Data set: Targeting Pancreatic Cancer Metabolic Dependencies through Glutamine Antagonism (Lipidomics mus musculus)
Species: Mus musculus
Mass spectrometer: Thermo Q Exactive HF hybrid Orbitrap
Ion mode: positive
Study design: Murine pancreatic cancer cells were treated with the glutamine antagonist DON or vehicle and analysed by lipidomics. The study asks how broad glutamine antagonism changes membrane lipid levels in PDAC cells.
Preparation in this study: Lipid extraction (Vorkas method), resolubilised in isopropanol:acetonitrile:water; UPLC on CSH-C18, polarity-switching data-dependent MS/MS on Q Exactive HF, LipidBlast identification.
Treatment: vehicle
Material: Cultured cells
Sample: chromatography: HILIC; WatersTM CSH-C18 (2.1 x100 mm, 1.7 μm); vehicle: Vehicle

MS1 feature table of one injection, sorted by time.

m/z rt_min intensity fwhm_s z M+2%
1095.3241 16.69 3.5e5 5 1 97
853.6820 16.75 3.5e6 5 1 20
812.6556 16.75 2.7e6 5 1 19
795.6292 16.75 6.8e5 5 1 17
817.6105 16.75 5.8e5 5 1 19
882.7333 16.75 3.9e5 5 1 23
652.6607 16.77 5.4e5 6 1 -
710.7138 16.77 2.4e5 6 1 -
1447.0382 16.91 2.5e5 7 1 39
721.4785 16.91 2.4e5 11 1 12
1129.3171 16.93 6.1e5 5 1 62
1169.3428 16.93 5.4e5 5 1 110
1128.3163 16.93 5.4e5 5 - -
1202.3350 17.15 8.4e5 5 1 -
1243.3612 17.15 7.7e5 5 1 -
1277.3544 17.35 1.4e6 5 1 79
1276.3537 17.35 1.1e6 5 - -
1317.3800 17.35 9.0e5 5 1 -
921.7446 17.37 2.7e5 5 1 -
792.7082 17.42 9.8e5 7 1 17
833.7347 17.42 6.8e5 7 1 17
766.6924 17.42 5.0e5 5 1 13
807.7190 17.42 3.0e5 5 1 15
818.7238 17.44 8.3e5 9 1 17
859.7503 17.44 5.4e5 9 1 20
844.7394 17.50 2.8e5 14 1 -
1392.3996 17.53 1.3e6 5 1 88
1350.3728 17.53 1.2e6 5 1 -
1391.3991 17.53 9.1e5 5 - -
920.7707 17.53 3.8e5 7 1 -
894.7549 17.53 3.7e5 5 1 -
896.7704 17.68 3.7e5 8 1 19
870.7550 17.68 3.4e5 11 1 -
1424.3912 17.70 1.2e6 6 1 -
1465.4173 17.70 8.3e5 6 1 -
820.7391 17.75 4.0e6 7 1 18
846.7545 17.75 3.2e6 9 1 18
861.7651 17.75 2.2e6 7 1 17
794.7234 17.75 1.9e6 6 1 14
887.7808 17.75 1.8e6 9 1 18
835.7498 17.75 1.0e6 6 1 17
825.6941 17.75 4.5e5 7 1 16
890.8167 17.75 4.0e5 7 1 18
851.7096 17.75 3.7e5 9 1 16
768.7076 17.75 3.5e5 6 1 -
904.8326 17.75 3.1e5 7 1 24
916.8322 17.75 2.8e5 9 1 24
872.7699 17.83 8.6e5 10 1 -
913.7966 17.83 4.9e5 10 1 -
1498.4094 17.85 1.1e6 5 1 -
1539.4355 17.85 8.3e5 5 1 -
948.8008 17.85 5.2e5 5 1 -
922.7850 17.85 4.1e5 7 1 -
989.8277 17.85 2.8e5 5 1 -
868.7963 17.87 4.1e5 5 1 -
860.7705 17.91 4.3e5 8 - -
808.7392 17.91 2.9e5 8 1 -
778.7286 17.91 2.6e5 9 1 14
924.8013 17.98 4.6e5 7 1 -
1614.4557 18.00 1.0e6 5 1 106
1572.4290 18.00 8.7e5 5 1 -
1613.4551 18.00 6.2e5 5 - -
880.7751 18.00 5.0e5 6 1 -
898.7857 18.00 4.1e5 14 1 -
921.8018 18.00 2.9e5 6 1 -
829.7986 18.06 1.3e7 6 1 16
848.7699 18.06 7.7e6 6 1 18
874.7854 18.06 6.4e6 8 1 19
870.8248 18.06 5.7e6 6 1 17
889.7961 18.06 3.0e6 6 1 21
822.7550 18.06 2.8e6 8 1 17
915.8117 18.06 2.6e6 8 1 17
899.8760 18.06 1.6e6 6 1 -
913.8917 18.06 1.3e6 6 1 -
863.7811 18.06 1.2e6 8 1 20
834.7535 18.06 1.1e6 6 1 15
828.7925 18.06 8.7e5 6 - -
918.8474 18.06 7.1e5 6 1 22
853.7250 18.06 6.8e5 6 1 23
932.8634 18.06 6.0e5 6 1 22
879.7405 18.06 5.8e5 8 1 21
944.8633 18.06 5.8e5 6 1 22
958.8789 18.06 4.9e5 8 1 22
869.8188 18.06 3.3e5 6 - -
892.8320 18.06 3.1e5 6 1 18
906.8480 18.06 2.7e5 5 1 -
827.7100 18.06 2.6e5 8 1 -
796.7388 18.10 5.7e5 6 1 16
837.7659 18.10 2.7e5 6 1 -
900.8008 18.12 1.5e6 8 1 20
1647.4470 18.12 1.2e6 4 1 106
1646.4463 18.12 6.8e5 4 - -
941.8273 18.12 6.3e5 8 1 23
1687.4725 18.12 5.3e5 4 1 -
882.7903 18.12 4.7e5 8 1 24
923.8167 18.12 2.8e5 8 1 25
896.8274 18.15 1.5e6 6 1 17
901.7823 18.15 4.7e5 4 - -
856.7749 18.15 4.1e5 6 1 -
937.8540 18.15 3.3e5 6 1 -
862.7856 18.22 7.3e5 6 - -
888.8013 18.22 5.3e5 6 - -
690.6184 18.22 3.5e5 5 1 -
836.7700 18.22 3.2e5 8 - -
369.3512 18.22 3.0e5 5 1 -
929.8277 18.22 2.4e5 6 1 20
806.7596 18.24 1.4e6 8 1 15
780.7439 18.24 8.0e5 5 1 17
847.7860 18.24 7.5e5 8 1 16
821.7705 18.24 4.1e5 5 1 19
926.8164 18.24 2.8e5 13 1 -
832.7753 18.26 7.0e5 10 1 17
1720.4662 18.26 4.8e5 5 1 -
873.8017 18.26 4.1e5 8 1 15
1761.4924 18.26 3.8e5 5 1 -
934.8220 18.28 3.1e5 6 1 -
908.8062 18.30 7.3e5 7 1 -
949.8328 18.30 4.0e5 7 1 -
943.8432 18.34 2.1e6 7 1 21
907.7721 18.34 6.0e5 7 1 23
876.8017 18.37 7.5e6 6 1 20
902.8171 18.37 5.5e6 7 1 21
850.7859 18.37 3.1e6 6 1 17
917.8276 18.37 2.7e6 6 1 19
891.8123 18.37 1.1e6 6 1 18
946.8789 18.37 6.5e5 6 1 22
881.7566 18.37 6.3e5 6 1 20
960.8949 18.37 5.5e5 6 1 27
972.8950 18.37 4.4e5 7 1 24
1794.4846 18.37 4.4e5 6 1 -
986.9108 18.37 4.0e5 7 1 26
1835.5107 18.37 3.4e5 6 1 -
820.7755 18.37 3.2e5 7 - -
920.8635 18.37 2.9e5 6 1 -
855.7411 18.37 2.7e5 6 1 -
934.8794 18.37 2.6e5 6 1 -
369.3513 18.39 1.4e6 6 1 -
824.7703 18.39 6.6e5 6 1 19
928.8322 18.39 4.3e5 7 1 27
640.6029 18.39 3.4e5 6 1 -
858.7910 18.39 2.9e5 15 1 -
865.7978 18.39 2.6e5 6 1 -
936.8373 18.39 2.3e5 6 1 -
924.8587 18.42 1.2e6 6 1 19
910.8219 18.42 7.5e5 6 1 24
666.6185 18.42 4.5e5 6 1 -
951.8482 18.42 4.0e5 6 1 25
929.8135 18.42 3.7e5 4 1 -
884.8065 18.44 6.3e5 7 1 -
925.8332 18.44 3.3e5 7 1 -
1869.5049 18.48 4.2e5 5 1 -
890.8170 18.50 3.4e5 8 - -
834.7911 18.53 2.9e6 7 1 19
808.7755 18.53 1.8e6 5 1 16
875.8173 18.53 1.5e6 7 1 20
860.8065 18.53 1.2e6 8 1 19
849.8016 18.53 9.7e5 5 1 15
901.8329 18.53 6.2e5 8 1 19
535.5084 18.53 3.8e5 5 1 -
839.7460 18.53 3.7e5 7 1 20
904.8685 18.53 3.6e5 7 1 23
563.5397 18.53 3.3e5 7 1 -
918.8845 18.53 3.1e5 7 1 23
878.8530 18.53 2.7e5 5 1 21
782.7597 18.55 3.0e5 5 1 -
1943.5235 18.57 3.1e5 5 1 -
930.8483 18.62 9.2e5 7 1 23
971.8747 18.62 3.1e5 5 1 23
904.8329 18.64 2.2e6 5 1 23
878.8173 18.64 9.8e5 7 1 18
945.8590 18.64 7.5e5 5 1 21
909.7880 18.64 3.1e5 5 1 19
919.8438 18.64 3.0e5 7 1 21
912.8376 18.64 2.8e5 11 1 -
848.8067 18.66 3.3e5 7 - -
852.8014 18.66 3.1e5 5 1 20
886.8221 18.68 3.3e5 15 - -
952.8899 18.68 3.3e5 6 1 -
369.3512 18.73 1.3e7 5 1 4
675.6779 18.73 4.8e6 5 1 12
668.6344 18.73 1.3e6 5 1 -
1333.3208 18.73 8.9e5 5 1 44
680.6329 18.73 8.5e5 7 1 12
716.7042 18.73 7.7e5 5 1 14
1338.2761 18.73 6.1e5 5 1 46
1326.2776 18.73 5.1e5 5 1 -
1331.2326 18.73 3.1e5 5 1 48
674.6718 18.73 2.9e5 5 - -
673.5895 18.75 2.5e5 7 1 -
862.8225 18.77 3.3e6 7 1 20
903.8486 18.77 1.4e6 7 1 21
888.8377 18.77 1.0e6 7 1 22
929.8643 18.77 4.3e5 7 1 20
932.9002 18.77 4.0e5 5 1 24
946.9158 18.77 3.2e5 5 1 24
589.5553 18.77 2.7e5 5 1 -
836.8070 18.80 2.0e6 6 1 18
877.8331 18.80 8.4e5 6 1 16
563.5397 18.80 5.3e5 7 1 -
867.7775 18.80 3.9e5 7 1 22
841.7619 18.80 2.7e5 6 1 -
537.5242 18.80 2.6e5 6 1 -
810.7913 18.82 3.4e5 6 1 -
932.8646 18.89 3.1e5 7 1 24
890.8547 19.02 3.8e5 13 1 21
537.8795 19.04 4.8e5 8 1 -
478.8660 19.06 2.6e5 8 1 -
537.8806 19.33 5.1e5 8 1 3
448.8921 19.44 3.5e5 15 - -
462.9077 19.44 2.6e5 16 - -
506.7700 19.47 2.6e5 10 1 35
492.7542 19.47 2.4e5 10 1 31
360.8394 19.49 8.9e5 10 1 10
405.8373 19.49 3.4e5 12 1 33
391.8215 19.49 3.2e5 10 1 26
